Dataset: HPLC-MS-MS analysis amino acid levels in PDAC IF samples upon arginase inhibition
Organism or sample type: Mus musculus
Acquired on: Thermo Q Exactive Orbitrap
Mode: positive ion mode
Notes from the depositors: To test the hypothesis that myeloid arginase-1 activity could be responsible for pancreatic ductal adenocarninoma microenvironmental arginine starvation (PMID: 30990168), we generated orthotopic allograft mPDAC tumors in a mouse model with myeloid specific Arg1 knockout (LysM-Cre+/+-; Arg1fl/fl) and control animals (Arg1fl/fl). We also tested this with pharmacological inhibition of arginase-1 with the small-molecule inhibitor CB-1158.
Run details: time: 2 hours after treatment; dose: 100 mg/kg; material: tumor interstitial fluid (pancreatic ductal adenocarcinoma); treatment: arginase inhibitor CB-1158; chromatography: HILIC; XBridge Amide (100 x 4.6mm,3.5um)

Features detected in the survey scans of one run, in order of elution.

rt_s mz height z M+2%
522 132.7845 1.8e5 - -
522 384.1492 1.5e5 - -
522 71.0715 1.1e5 - -
522 75.0569 1.0e5 - -
522 166.1021 7.7e4 - -
523 134.0817 7.8e5 - -
523 258.0873 6.7e5 - -
523 256.1844 3.0e5 - -
523 207.9978 2.5e5 - -
523 333.0592 1.1e5 - -
523 246.2060 9.3e4 - -
523 465.0991 8.0e4 - -
525 153.0707 8.1e5 - -
525 124.9991 5.9e5 - -
525 131.0339 3.8e5 - -
525 403.1943 2.7e5 - -
525 219.0972 2.4e5 - -
525 192.0239 2.3e5 - -
525 191.1024 2.0e5 - -
525 89.0547 2.0e5 - -
525 171.0633 1.5e5 - -
525 228.1955 1.3e5 - -
525 189.0867 1.2e5 - -
525 332.0745 1.2e5 - -
525 71.0721 1.2e5 - -
525 98.9830 1.1e5 - -
525 215.1748 9.5e4 - -
525 168.0489 9.4e4 - -
525 69.0448 8.0e4 - -
525 108.0573 7.6e4 - -
526 184.0730 7.9e5 - -
526 64.5263 6.4e5 - -
526 86.0963 6.0e5 - -
526 198.1234 5.4e5 - -
526 260.0475 4.5e5 - -
526 317.1575 3.5e5 - -
526 277.0832 3.0e5 - -
526 148.9014 2.8e5 - -
526 357.2121 2.3e5 - -
526 152.0701 7.5e4 - -
